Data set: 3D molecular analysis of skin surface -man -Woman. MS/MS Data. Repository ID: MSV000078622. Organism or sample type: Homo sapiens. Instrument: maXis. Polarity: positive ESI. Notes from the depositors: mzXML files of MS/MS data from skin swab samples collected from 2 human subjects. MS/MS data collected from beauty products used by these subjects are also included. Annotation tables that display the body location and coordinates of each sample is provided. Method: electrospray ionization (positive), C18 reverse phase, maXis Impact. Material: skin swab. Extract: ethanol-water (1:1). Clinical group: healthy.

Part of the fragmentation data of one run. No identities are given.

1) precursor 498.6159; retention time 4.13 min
          m/z интенсивность
     111.0821            43
     207.0916            36
     210.1186            44
     213.0514            38
     228.0953            54
     234.0860            37
     267.0941            36
     267.1624            40
     326.1380            40
     353.2193            40
     392.1248            38
     423.2198            37
     462.2804            42
     482.2538            39
     491.5910            43
     496.2560           100
     496.5903            46
     496.9541            40

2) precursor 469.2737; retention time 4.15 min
          m/z интенсивность
     123.0781            53
     188.1025            48
     207.0943            42
     211.0976            47
     227.1432            59
     235.7881            42
     265.1574            44
     293.1230            47
     297.1166            47
     298.1605            41
     329.1604            41
     407.6663            48
     417.1689            41
     432.1017            41
     436.2282            44
     462.2671           100
     466.9175            47
     467.2491            76

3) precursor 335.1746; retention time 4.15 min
          m/z интенсивность
      99.0877            89
     102.0215            84
     105.0675            95
     110.9750            80
     119.0856            82
     127.0017            66
     131.0872            54
     137.1397            55
     156.9483           100
     205.1170            82
     230.1740            52
     288.1453            64
     293.0786            46
     294.9284            55
     301.1718            55
     304.1323            75
     321.3069            52
     333.1512            64

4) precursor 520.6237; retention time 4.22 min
          m/z интенсивность
      88.1258            55
     178.1168            52
     208.0982            48
     221.1329            60
     249.1594            71
     254.1463            61
     271.1690            55
     279.1587            52
     359.2297            49
     368.1571            53
     468.1703            51
     469.2777            86
     507.2249            61
     517.1663            70
     518.2713           100
     518.7109            51
     518.9746            54
     520.6251            99

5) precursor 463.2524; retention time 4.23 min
          m/z интенсивность
      93.0641            22
     117.0721            31
     177.0850            24
     182.0887            24
     207.1174            26
     270.1866            25
     273.1950            31
     337.1018            23
     351.1814            25
     363.1334            24
     364.1277            23
     365.1920            22
     425.1916            23
     444.2738            26
     446.2205            25
     446.2584            23
     461.2111            32
     463.2535           100

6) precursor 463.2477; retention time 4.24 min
          m/z интенсивность
     141.0290            46
     192.7744            50
     207.0999            43
     208.0405            39
     238.1626            40
     249.1445            38
     271.0540            34
     287.1561            38
     300.0260            34
     363.1746            32
     379.0902            33
     393.2168            35
     397.2251            33
     433.1324            35
     443.2273            41
     461.2007            56
     461.2561            80
     463.2433           100

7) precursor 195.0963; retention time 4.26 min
          m/z интенсивность
      78.8842            35
     111.0693            28
     139.0599            44
     149.0948            20
     163.0405            32
     193.1006            28
     195.0991           100

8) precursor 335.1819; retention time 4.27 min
          m/z интенсивность
     111.0400            21
     135.8259            29
     140.1087            27
     185.0521            23
     189.1302            27
     192.1697            29
     213.1005            22
     224.0550            36
     237.1010            26
     245.1207            19
     246.0190            22
     252.1600            21
     277.6970            23
     297.1473            29
     311.3737            30
     332.8611            27
     333.1682            22
     335.1820           100

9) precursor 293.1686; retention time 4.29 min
          m/z интенсивность
     105.0757            38
     118.0735            22
     141.0385            24
     163.1143            25
     179.0743            18
     179.1089            28
     208.1095            24
     219.1752            26
     236.9755             4
     237.0582            19
     263.0724            26
     275.1657            24
     275.1987            24
     278.1883            15
     291.1616            26
     291.1941            28
     293.1722           100

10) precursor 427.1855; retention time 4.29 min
          m/z интенсивность
      74.9897            36
     111.0820            40
     185.0576            32
     208.9891            35
     241.1422            31
     244.1589            39
     275.1227            41
     276.1306            40
     288.9094            34
     291.1669            34
     307.1108            49
     351.2094            38
     355.1031            37
     371.1954            34
     408.2453            32
     425.2092            49
     425.2458            38
     427.1915           100

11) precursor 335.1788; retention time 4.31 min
          m/z интенсивность
     104.8780            20
     110.8640            22
     125.0958            14
     133.1027            24
     167.0630            21
     170.0553            21
     178.7896            15
     187.2057            24
     188.0645            19
     227.1105            21
     245.0027            23
     266.0834            18
     268.9612            17
     287.0621            24
     318.2392            15
     333.1560            27
     333.1877            25
     335.1835           100

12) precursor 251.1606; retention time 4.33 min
          m/z интенсивность
      87.9034            13
      98.0561            16
     117.0871            19
     121.0593            11
     144.0038            12
     187.1155            19
     193.9701            12
     194.1309            13
     204.9003            16
     212.1341            19
     220.0865            18
     226.0435            12
     227.9537            14
     231.2804            17
     233.0606            18
     235.1344            12
     243.1242            12
     251.1633           100

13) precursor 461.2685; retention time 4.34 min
          m/z интенсивность
     108.0879            48
     110.9833            59
     138.0735            57
     187.0910            49
     207.0942            45
     251.1623            53
     255.1207            46
     258.1273            51
     263.1044            45
     272.1298            44
     273.1321            53
     284.2225            44
     321.1604            45
     351.1494            44
     409.2671            44
     425.3182            46
     459.2165            42
     461.2648           100

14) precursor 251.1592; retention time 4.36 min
          m/z интенсивность
      88.0415             9
      91.9842            13
     109.9854             8
     117.9955             9
     141.0762            10
     153.0135             8
     160.1057            10
     163.0760             9
     177.9784            10
     196.1884             9
     213.0394            13
     213.2631             9
     222.9747            14
     231.1925             8
     233.1500            12
     238.0672            11
     249.1422            23
     251.1595           100

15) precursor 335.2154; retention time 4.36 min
          m/z интенсивность
     167.0651            24
     173.8497            23
     175.1459            19
     201.1002            20
     214.7481            28
     225.1107            20
     241.0338            22
     247.0877            19
     250.0908            22
     256.1166            23
     276.7888            23
     277.1764            30
     299.0750            22
     318.1604            24
     333.1258            23
     333.1660            22
     333.2082            49
     335.2147           100

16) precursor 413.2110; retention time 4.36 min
          m/z интенсивность
     163.1192            23
     183.1023            21
     185.1251            25
     196.1047            20
     199.0956            24
     251.1689            28
     252.0778            22
     264.1740            23
     266.9797            23
     283.1664            20
     324.2208            25
     351.1866            28
     366.2266            23
     377.2437            24
     381.2010            23
     393.3152            20
     411.3755            20
     413.2112           100

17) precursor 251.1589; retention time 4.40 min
          m/z интенсивность
      91.9690            12
     137.0628            19
     138.0713            10
     139.1140            17
     153.0358            14
     173.1159             9
     185.9305            12
     191.0980            14
     193.9730            11
     206.9883            11
     232.7630             2
     233.1544            12
     235.1712            13
     249.1070            11
     249.1429            34
     251.1625           100

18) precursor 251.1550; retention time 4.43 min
          m/z интенсивность
     130.0387            76
     137.0650            58
     145.0950            53
     154.1556           100
     184.9465            58
     201.0805            61
     207.1400            63
     209.0177            55
     221.1418            48
     233.0034            55
     233.1554            71
     235.1344            71
     249.0910            73
     249.1193            56

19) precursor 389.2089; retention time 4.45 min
          m/z интенсивность
     133.8566             6
     161.0995             8
     189.0891             6
     206.0642             8
     207.0998             6
     227.1280             6
     253.1153             6
     264.9089             8
     283.1597             6
     299.9121             8
     300.1638             8
     337.1523             6
     348.0791             5
     349.1456             6
     369.1341             6
     371.1528             6
     379.9352             6
     389.2138           100

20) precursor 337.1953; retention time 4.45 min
          m/z интенсивность
     146.0267            51
     153.1243            45
     163.1065            51
     177.0609            71
     181.0826            30
     198.0579            54
     206.0785            17
     218.0713            43
     225.9866            38
     234.1830            44
     271.0571            40
     282.0522            43
     303.2926            40
     321.1532            38
     335.1416            41
     335.1798            52
     335.2124            95
     337.1981           100

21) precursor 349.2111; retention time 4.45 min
          m/z интенсивность
      88.0098            33
     104.9043            29
     109.0959            29
     149.0923            28
     190.0949            31
     201.1477           100
     203.1092            40
     221.1566            29
     235.1404            30
     257.1688            41
     291.1801            41
     303.1436            37
     307.1523            25
     308.1089            32
     309.1263            41
     317.1778            26
     347.1471            29
     347.1781            26

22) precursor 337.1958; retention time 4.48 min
          m/z интенсивность
      76.0516            22
     121.0571            15
     130.0750            18
     135.0823            15
     142.8691            24
     178.1538            12
     194.2307            14
     195.1305            17
     201.0918            13
     259.0876            14
     282.8986            14
     317.1460            18
     320.2266            14
     321.3102            17
     333.6713            16
     335.1809            29
     335.2129            17
     337.1967           100

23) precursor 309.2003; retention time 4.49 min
          m/z интенсивность
     105.0328            49
     111.0777            53
     119.0834            41
     143.9083            55
     175.9715            47
     183.1185            51
     229.0820            46
     231.0110            45
     238.0950            54
     249.1413            42
     251.1276            54
     267.1718            42
     272.1495            52
     285.1158            45
     289.0107            42
     291.1904            48
     307.1541            50
     307.1887           100

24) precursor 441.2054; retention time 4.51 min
          m/z интенсивность
      80.8980            15
     195.0193            12
     232.0649            14
     235.1252            14
     245.1580            19
     254.1360            13
     261.0712            11
     261.1117            62
     275.1687            15
     302.8837            18
     306.1904            14
     331.2216            16
     353.2411            14
     395.1450            13
     404.6776            14
     407.2240            12
     421.1457            12
     441.2119           100

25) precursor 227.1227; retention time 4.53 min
          m/z интенсивность
     113.9659            27
     116.9514            23
     127.1124            41
     150.8791            18
     163.1167            33
     167.1038            35
     171.1026            32
     191.1061            11
     195.1360            31
     211.1293            58
     225.1138            27
     225.1556            25
     227.1256           100

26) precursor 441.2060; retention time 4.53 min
          m/z интенсивность
     129.1414            20
     173.0424            13
     222.9747            14
     240.0738            13
     250.0154            13
     261.1074            49
     261.1966            17
     262.0497            12
     291.1224            14
     295.0102            12
     305.1769            13
     346.1656            13
     384.1251            15
     400.2574            12
     405.2143            12
     425.2401            17
     438.4214            13
     441.2070           100

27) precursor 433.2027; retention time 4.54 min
          m/z интенсивность
     111.0442             8
     112.0469            14
     123.0824             8
     138.0619             8
     155.0670            11
     173.0870             7
     183.0270             7
     209.0810             7
     243.1243            15
     245.1425            12
     246.0690             7
     259.1485             7
     292.8980             7
     294.1938             9
     401.2218            11
     413.2140             8
     415.2185            10
     433.2074           100

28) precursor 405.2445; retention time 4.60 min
          m/z интенсивность
     125.0929            12
     137.0556            13
     171.1233            13
     189.1120            10
     191.1390            11
     200.1726            10
     217.1427            14
     227.1240            24
     245.1351            47
     257.1878            11
     263.8925            10
     285.1755             9
     296.0604             9
     369.2216            13
     370.2332            13
     387.2377           100
     388.2380            46
     403.2892            10

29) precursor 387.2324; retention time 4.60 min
          m/z интенсивность
     176.0532            37
     181.1093            32
     193.0507            40
     197.0143            31
     199.1292            34
     205.1167            28
     205.9242            58
     211.1292            39
     250.1191            43
     251.2031            43
     255.7503            32
     261.1225            33
     267.1357            34
     344.2092            32
     368.1258            28
     370.2368            59
     384.2770            31
     387.2306           100

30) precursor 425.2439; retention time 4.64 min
          m/z интенсивность
     122.0645            98
     202.1237            88
     223.1386            82
     270.1245            89
     280.1739            81
     291.9352            70
     310.0445            74
     327.0912            70
     331.2186            81
     367.1802            74
     389.2372            74
     393.3871            75
     397.9320            72
     404.1420            88
     405.1589            77
     406.1651           100
     423.1978            95
     423.2366            74

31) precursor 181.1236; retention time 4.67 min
          m/z интенсивность
     112.9865            32
     140.0429            44
     141.9534            76
     145.9211            35
     152.9153            35
     152.9891            42
     156.1365           100
     159.9700            39
     165.0955            37
     172.0283            26
     172.0492            38
     174.1152            28
     179.1039            39
     179.1409            53
     181.1230            42

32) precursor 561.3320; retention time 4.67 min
          m/z интенсивность
      99.0462            61
     139.0389            46
     185.0956            47
     194.1283            57
     229.1636            45
     258.0349            63
     379.2068            48
     396.2383            58
     397.2770            46
     482.9314            48
     497.5353            56
     502.3059            58
     504.2125            52
     515.1810            59
     543.2728            46
     558.3237            47
     559.3267           100
     561.3312            71

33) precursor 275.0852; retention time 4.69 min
          m/z интенсивность
     108.0962            83
     255.3178            10
     258.1529            62
     269.1305           100

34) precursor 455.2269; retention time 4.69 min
          m/z интенсивность
     138.9660             8
     168.1036             9
     193.1587             8
     221.1211            11
     237.1561             9
     241.1327            14
     252.1979             8
     267.1001            10
     277.1433            10
     288.0809             9
     413.2590             8
     417.2534             8
     439.2220             9
     439.3012             8
     449.4420             9
     453.1883             8
     453.2730            15
     455.2221           100

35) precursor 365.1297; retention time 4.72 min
          m/z интенсивность
     134.0133            41
     159.1176            41
     167.0722           100
     178.0953            51
     183.0970            36
     194.0837            43
     196.9000            50
     222.1167            40
     243.0869            42
     266.0732            51
     279.1583            45
     330.7401            38
     345.1333            42
     349.2387            44
     358.8068            37
     363.1752            80
     363.2071            60
     363.2769            37

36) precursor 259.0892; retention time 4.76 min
          m/z интенсивность
     111.0779            77
     112.9844            45
     116.9494            36
     117.1131            41
     123.0782            73
     139.1094            52
     144.9826            75
     150.9331            21
     171.0612            69
     194.0896            59
     195.1002            59
     227.0475            59
     231.0810            26
     233.0944            69
     237.0278            29
     245.0743            30
     257.2528            52
     259.0918           100

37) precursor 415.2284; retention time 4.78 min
          m/z интенсивность
     125.0959            29
     153.0879            23
     185.1149            20
     227.1183            30
     258.2272            28
     259.0915            30
     261.1037            34
     277.1077            30
     293.0214            27
     321.2005            24
     335.2447            28
     353.2085            21
     395.1462            20
     398.2144            34
     399.0649            25
     401.1670            25
     413.3087            21
     415.2330           100

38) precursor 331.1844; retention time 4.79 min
          m/z интенсивность
     105.0331            37
     137.0631            44
     149.0612            38
     171.1031            39
     177.0895           100
     177.1170            37
     178.0914            30
     179.1119            45
     184.0494            20
     226.9787            36
     229.2001            33
     236.7707             5
     285.1333            35
     288.2878            31
     306.1599            12
     313.2035            35
     329.2514            49

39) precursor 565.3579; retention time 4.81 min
          m/z интенсивность
     103.0738            35
     124.0739            27
     144.1761            27
     243.1650            40
     265.1466            33
     279.8177            33
     311.2092            33
     315.6738            29
     337.0988            33
     337.2161            32
     378.7964            44
     391.7191            31
     454.0752            35
     463.1411            29
     520.6804            36
     562.3220            38
     563.2827            49
     563.3517           100

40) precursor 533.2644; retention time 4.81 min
          m/z интенсивность
     197.0149            46
     250.1009            47
     261.1082            46
     265.1428            65
     291.1536            53
     293.1745            89
     297.8138            49
     307.1740            49
     309.1026            45
     329.1464            67
     360.1887            47
     387.2059            48
     405.0990            47
     439.2354            54
     476.2975            45
     499.7892            51
     531.2638           100
     531.7246            51

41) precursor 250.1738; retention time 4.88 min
          m/z интенсивность
      89.9512            42
     107.0847            40
     135.0500            38
     137.0256            60
     143.1002            66
     149.0877            52
     175.1831           100
     187.8216            72
     211.9836            22
     216.2151             9
     233.1490            75
     248.2251            38

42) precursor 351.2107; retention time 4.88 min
          m/z интенсивность
     160.8119            53
     163.1881            57
     165.1313            57
     230.2103           100
     233.1125            65
     244.1030            67
     247.1757            43
     258.1884            25
     310.1916            58
     313.7669            32
     314.1971            78
     314.8360            58
     317.1925            72
     333.1556            58
     333.2210            58
     335.1859            72
     349.1499            73
     349.1907            60

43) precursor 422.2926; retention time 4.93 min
          m/z интенсивность
     171.0245            53
     179.0688            98
     182.0858            83
     209.1645           100
     246.1407            81
     254.9522            53
     304.9554            60
     309.1720            53
     334.1769            87
     345.2776            91
     367.2521            77
     381.1740            51
     387.7303            72
     389.2014            74
     404.2819            81
     419.2854            64
     420.2350            70
     420.2763            60

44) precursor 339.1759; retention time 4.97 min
          m/z интенсивность
     134.9854            18
     135.0524            16
     135.0802            15
     142.0593            26
     171.0378            13
     171.1185            16
     179.0665            23
     225.1447            18
     259.1489            22
     278.1056            11
     285.1566            20
     303.1893            16
     307.2263            14
     319.2346            20
     326.1381            12
     337.1074            55
     337.2042            18
     339.1774           100

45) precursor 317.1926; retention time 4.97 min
          m/z интенсивность
      83.0226            20
     105.0310             8
     129.0542           100
     135.1126            15
     149.0586            22
     149.9932             4
     153.1265            27
     170.0320            17
     171.1347            21
     234.1866            21
     258.1342            21
     264.1682            15
     280.1840            31
     282.1765            24
     287.1396            18
     299.1790            20
     306.1805            18

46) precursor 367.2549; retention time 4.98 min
          m/z интенсивность
      97.0675            18
     142.0427            15
     154.0299            15
     175.2148            15
     183.1027            14
     235.1745            16
     240.1483            16
     249.9246            22
     251.1911            16
     269.0723            18
     309.2530            19
     348.1578            19
     348.2098            18
     349.2059            17
     365.1371           100
     365.1913            19
     365.2414            21
     367.2566            28

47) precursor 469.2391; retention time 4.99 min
          m/z интенсивность
     167.1040            27
     225.1739            37
     227.9931            26
     260.1591            26
     262.1565            41
     295.0892            38
     357.3459            26
     361.8676            28
     368.9126            35
     373.1423            28
     379.9087            27
     432.0855            26
     441.2271            35
     456.5169            30
     459.2256            28
     467.1975            29
     467.2304            27
     469.2415           100

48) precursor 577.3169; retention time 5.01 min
          m/z интенсивность
     150.0663            60
     177.0982            58
     181.0320            61
     191.1036            71
     235.1367            71
     321.1287            63
     326.7025            96
     357.1842            60
     362.1554            61
     365.2718            65
     366.1358            68
     391.1676            67
     423.8301            90
     502.1633            60
     524.7117            60
     565.7749            60
     575.2631            76
     575.3486           100

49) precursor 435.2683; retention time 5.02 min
          m/z интенсивность
     218.1128            17
     229.1425            16
     239.7781            17
     261.1101            16
     283.1199            16
     293.0482            16
     293.1913            20
     306.1699            16
     307.7426            17
     377.2478            16
     397.7017            18
     399.2371            29
     403.2340            24
     417.2912            17
     433.1162            16
     433.1855            31
     433.2562            57
     435.2707           100

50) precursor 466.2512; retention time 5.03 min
          m/z интенсивность
      99.8958            63
     193.0898            87
     279.1719            59
     289.1904            62
     293.1743            74
     337.2260            63
     347.2372            74
     355.0320            68
     419.2858            60
     441.2061            81
     447.3218            72
     455.2122            62
     463.2652            96
     463.3179            84
     463.7278            65
     464.2680            62
     464.3022            57
     466.2552           100

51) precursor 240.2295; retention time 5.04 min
          m/z интенсивность
     163.0804            16
     187.9332             6
     197.0257            10
     201.0749             9
     213.9964             8
     223.1621             8
     237.0856            12
     238.1196            10
     238.1533             7
     238.1779            16
     240.2319           100

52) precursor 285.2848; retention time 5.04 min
          m/z интенсивность
      95.0813            14
      97.9655            10
      99.8738            10
     135.1147            17
     139.1068            18
     145.8873            14
     171.0167            13
     207.7736            17
     228.0920            12
     232.0953            17
     240.2303           100
     241.2255            13
     242.0733            10
     242.2436            14
     245.0646            11
     258.0378            10
     270.2451            16
     283.1531            14

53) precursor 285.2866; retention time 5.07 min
          m/z интенсивность
     122.1590            15
     125.1001            18
     152.0304            17
     152.9890             8
     169.0521            19
     240.2316            35
     241.2337            24
     242.0950            12
     249.2168            15
     251.2475            11
     265.1683            21
     265.2429            18
     267.0938            15
     283.1632            10
     285.2896           100

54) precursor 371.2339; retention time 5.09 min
          m/z интенсивность
     111.0884            76
     115.0502            90
     158.1077            68
     165.8228            68
     176.2175            80
     183.0974            70
     259.0849            76
     261.0975            88
     279.2287            44
     293.1813            30
     293.2052            66
     314.1304           100
     323.0507            74
     337.2847            80
     342.2412            78
     344.2029            32
     351.2248            72
     355.2198            96

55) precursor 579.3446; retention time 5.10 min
          m/z интенсивность
     137.0909            33
     201.1374            45
     265.1299            35
     330.8712            45
     342.2080            36
     349.0944            50
     349.1948            35
     353.3729            56
     432.2513            34
     439.2229            40
     459.1918            34
     470.3825            37
     499.0508            36
     509.1457            36
     528.8922            41
     577.2635            65
     577.3495            60
     579.3500           100

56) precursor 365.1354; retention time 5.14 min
          m/z интенсивность
     105.0286            16
     165.0490            16
     171.0711            12
     173.0841            18
     174.7903            18
     203.1430            13
     209.0720            14
     228.1367            12
     256.0781            14
     289.1828            13
     304.1317            13
     307.2671            12
     311.2222            15
     347.1954            12
     348.1863            13
     363.1702            13
     363.2620            16
     365.1371           100

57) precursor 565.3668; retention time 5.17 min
          m/z интенсивность
     191.1387            31
     202.7799            25
     211.0999            26
     251.1743            25
     254.0943            32
     267.1061            29
     375.1237            25
     441.7985            27
     447.2686            27
     448.2224            25
     479.2714            26
     495.0816            27
     511.6256            25
     512.2786            30
     521.6218            39
     547.3093            34
     562.9926            40
     563.3663           100

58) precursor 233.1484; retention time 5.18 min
          m/z интенсивность
     135.0495            73
     171.1156            45
     201.0551            39
     214.8882            19
     216.1417            54
     231.0534            51
     231.1018            49
     231.2501            72
     233.1497           100

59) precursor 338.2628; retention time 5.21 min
          m/z интенсивность
     112.0490            12
     118.8879             9
     119.1572             8
     133.1024             7
     170.1536            11
     187.1455             7
     208.1208            11
     211.1669            10
     226.9721             7
     235.0611            10
     261.2610            11
     283.0626             9
     303.3135             8
     319.1854             9
     321.3495             7
     322.2456             8
     323.1896             9
     338.2657           100

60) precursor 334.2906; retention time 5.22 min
          m/z интенсивность
     158.0974            80
     159.0799            75
     201.0523            69
     205.1254            80
     213.0220            67
     224.9377            73
     227.2031           100
     254.8473            62
     277.0870            73
     291.0851            84
     294.0435            60
     295.1230            71
     299.1199            40
     312.7660            67
     316.2817            93
     318.2280            55
     327.0835            91
     332.3093            49

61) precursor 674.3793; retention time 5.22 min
          m/z интенсивность
     173.1393            39
     277.1566            34
     288.3005            28
     317.0716            30
     337.1122            35
     414.9966            30
     433.2773            33
     459.2377            28
     585.0670            31
     629.3674            28
     630.8613            34
     650.2954            35
     663.9152            37
     671.2795            85
     671.4395            30
     672.2972            34
     672.4265            28
     674.3702           100

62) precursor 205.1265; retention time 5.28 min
          m/z интенсивность
     109.0963             6
     114.9223             4
     134.0853             9
     138.9431            17
     146.1716            11
     179.1254            19
     186.9474             7
     205.1303           100

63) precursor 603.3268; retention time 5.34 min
          m/z интенсивность
      91.0533            28
     137.0583            29
     214.1278            39
     227.1256            29
     244.1219            29
     261.1007            28
     267.1365            27
     283.1269            26
     310.2705            29
     336.6892            30
     349.1577            28
     349.1985            32
     357.2372            34
     392.0857            29
     399.6931            27
     560.6221            26
     601.3287            38
     603.3322           100

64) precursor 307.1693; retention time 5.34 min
          m/z интенсивность
     155.9727            58
     237.0585           100
     249.1135            49
     259.1105            93
     266.1550            91
     267.2960            13
     283.0231            69
     284.1090            73
     290.1764            71
     291.3269            27
     304.9977            76
     305.0915            36
     305.1367            76
     305.1611            93

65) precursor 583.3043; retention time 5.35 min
          m/z интенсивность
      91.8718            79
     133.9997            59
     171.1367            71
     184.0195            63
     227.0775           100
     228.1314            59
     233.0062            68
     245.2551            75
     261.0990            59
     311.0722            83
     337.8733            59
     345.1967            84
     475.2381            59
     545.3080            60
     547.3411            76
     552.3910            67
     559.2889            63
     581.3122            87

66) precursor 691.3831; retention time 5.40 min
          m/z интенсивность
     163.1042            35
     172.1171            40
     235.1560            42
     239.0852            39
     276.1373            36
     325.2004            35
     335.2114            42
     354.1999            35
     433.2115            37
     485.3269            37
     510.2911            44
     609.4064            51
     622.4021            41
     654.3223            41
     672.1186            37
     689.3904            38
     689.4270            39
     691.3795           100

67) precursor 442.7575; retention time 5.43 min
          m/z интенсивность
      93.0736            85
     221.2574            89
     228.1221            74
     254.1108            89
     289.1021            71
     310.2089            68
     345.2000            68
     355.9361            85
     363.1482            71
     380.1567            79
     403.2018            71
     411.1700           100
     423.2399            76
     434.2350            69
     434.7122            85
     435.1771            82
     440.3074            90
     442.7537            82

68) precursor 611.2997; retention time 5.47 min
          m/z интенсивность
     107.0826            26
     109.1022            24
     120.1610            24
     137.1234            23
     185.0711            20
     266.0247            34
     267.1654            25
     296.1944            21
     362.1249            24
     365.0624            23
     365.1223            23
     521.2476            24
     560.2490            30
     577.8060            23
     592.1173            25
     592.3568            23
     609.3566            21
     611.3051           100

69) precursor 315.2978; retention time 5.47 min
          m/z интенсивность
     105.0349           100
     149.0587            60
     195.0333            51
     205.1312            52
     205.1911            57
     221.9656            54
     231.1080            51
     251.2034            65
     254.2478            67
     263.2305            37
     272.1168            48
     280.2622            76
     281.2608            72
     287.1933            58
     298.2808            76
     298.3152            41
     299.2751            52
     301.2789            33

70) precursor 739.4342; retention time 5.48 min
          m/z интенсивность
     143.1048            27
     217.1408            23
     352.2844            21
     395.2799            23
     398.6626            26
     415.2524            22
     419.1063            28
     479.0375            21
     496.2662            25
     500.1891            22
     528.2142            22
     581.3854            24
     614.3984            27
     735.4107            24
     736.3729            24
     737.3859            56
     737.4523            24
     739.4448           100

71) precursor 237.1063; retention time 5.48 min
          m/z интенсивность
     109.0960            24
     128.1550            62
     139.1539            59
     143.1882            62
     163.0724            50
     217.1496            61
     235.0949            58
     235.1331           100

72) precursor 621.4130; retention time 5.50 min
          m/z интенсивность
     157.0978            43
     279.2046            54
     293.1668            43
     301.9041            46
     307.1592            42
     323.1249            45
     331.2106            57
     348.1680            36
     411.2542            51
     453.9976            35
     511.3112            36
     537.1665            43
     577.2886            38
     580.3868            42
     597.2371            41
     607.3419            40
     619.3544            97
     619.3876           100

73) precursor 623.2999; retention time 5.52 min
          m/z интенсивность
     102.9462            39
     121.0986            38
     254.9742            35
     282.1523            46
     290.2128            38
     291.0883            37
     349.1826            43
     357.2097            44
     363.2159            36
     409.1740            56
     428.0601            44
     459.2330            43
     534.5080            44
     552.2445            38
     585.4516            35
     621.3381            34
     621.4215            70
     623.2951           100

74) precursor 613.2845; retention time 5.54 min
          m/z интенсивность
     125.0045            32
     164.9422            38
     200.8918            28
     225.0844            36
     227.1705            38
     332.6909            33
     334.2211            30
     337.0946            28
     411.1665            28
     412.2003            32
     431.2627            32
     453.3374            32
     519.2688            30
     557.2198            33
     579.5686            34
     594.2266            30
     611.2920            28
     613.2870           100
